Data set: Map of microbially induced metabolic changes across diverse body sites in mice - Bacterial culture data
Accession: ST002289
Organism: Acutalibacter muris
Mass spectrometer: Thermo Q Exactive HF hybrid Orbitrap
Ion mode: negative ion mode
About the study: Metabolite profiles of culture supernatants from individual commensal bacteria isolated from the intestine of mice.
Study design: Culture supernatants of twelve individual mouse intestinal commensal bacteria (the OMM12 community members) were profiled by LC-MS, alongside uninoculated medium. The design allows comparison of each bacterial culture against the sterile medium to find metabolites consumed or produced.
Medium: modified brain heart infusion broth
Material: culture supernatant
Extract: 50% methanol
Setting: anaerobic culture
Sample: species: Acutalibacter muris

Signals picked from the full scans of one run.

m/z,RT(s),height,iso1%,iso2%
258.074,284,1.7e4,-,-
375.991,284,1.6e4,-,-
127.655,284,1.6e4,-,-
214.071,284,1.5e4,-,-
128.416,284,1.4e4,-,-
416.936,284,1.3e4,-,-
442.171,284,1.2e4,-,-
438.042,284,1.1e4,-,-
295.032,285,1.0e5,-,-
406.124,285,8.8e4,16,-
128.004,285,5.0e4,-,-
128.023,285,4.5e4,-,-
301.139,285,3.6e4,-,-
96.960,285,3.2e4,-,-
61.997,285,3.2e4,-,-
246.087,285,2.7e4,-,-
346.972,285,2.7e4,-,-
227.167,285,2.5e4,-,-
347.046,285,2.0e4,-,-
82.029,285,2.0e4,-,-
269.939,285,1.8e4,-,-
182.009,285,1.8e4,-,-
362.157,285,1.7e4,-,-
340.077,285,1.5e4,-,-
564.164,285,1.5e4,-,-
591.062,285,1.4e4,-,-
469.264,285,1.3e4,-,-
473.271,285,1.2e4,-,-
176.997,285,1.2e4,-,-
277.072,285,1.0e5,-,-
127.648,285,3.2e4,-,-
261.958,285,3.2e4,-,-
606.319,285,3.1e4,-,-
128.423,285,3.1e4,-,-
85.012,285,2.9e4,-,-
276.076,285,2.6e4,-,-
503.212,285,2.4e4,-,-
396.011,285,2.1e4,-,-
359.001,285,1.9e4,-,-
199.108,285,1.8e4,-,-
185.970,285,1.8e4,-,-
255.134,285,1.4e4,-,-
185.946,285,1.2e4,-,-
374.170,286,6.6e4,29,-
128.025,286,4.6e4,-,-
423.223,286,3.6e4,-,-
124.991,286,2.1e4,-,-
651.328,286,5.1e4,35,-
422.170,286,5.0e4,28,-
219.062,286,3.7e4,-,-
170.023,286,3.6e4,-,-
180.052,286,3.4e4,-,-
307.996,286,3.2e4,-,-
305.113,286,2.5e4,-,-
107.036,286,2.4e4,-,-
551.212,286,1.6e4,-,-
231.097,286,1.5e4,-,-
232.081,286,1.4e4,-,-
325.878,286,1.2e4,-,-
235.032,287,4.6e4,-,-
128.065,287,3.6e4,-,-
455.249,287,2.3e4,-,-
323.880,287,2.1e4,-,-
88.988,287,1.8e4,-,-
378.983,287,1.1e4,-,-
216.035,288,9.8e4,21,-
333.998,288,8.4e4,13,-
372.158,288,7.0e4,18,-
231.944,288,3.6e4,-,-
309.094,288,3.4e4,-,-
245.113,288,3.3e4,-,-
411.223,288,2.6e4,-,-
128.089,288,1.9e4,-,-
63.992,288,1.7e4,-,-
224.078,288,1.1e4,-,-
185.993,288,1.1e5,-,-
273.964,288,9.1e4,-,-
190.071,288,8.0e4,-,-
185.056,288,7.0e4,-,-
265.110,288,5.6e4,-,-
306.967,288,5.5e4,-,-
211.996,288,4.6e4,-,-
421.181,288,3.5e4,-,-
61.979,288,3.2e4,-,-
187.990,288,3.1e4,-,-
547.166,288,2.7e4,-,-
393.186,288,2.3e4,-,-
424.029,288,2.3e4,-,-
373.123,288,2.0e4,-,-
312.975,288,2.0e4,-,-
165.990,288,1.9e4,-,-
128.065,288,1.7e4,-,-
248.039,288,1.6e4,-,-
518.233,288,1.5e4,-,-
225.933,288,1.5e4,-,-
254.951,288,1.3e4,-,-
270.144,288,1.3e4,-,-
136.991,288,1.2e4,-,-
278.075,288,1.2e4,-,-
117.055,288,1.2e4,-,-
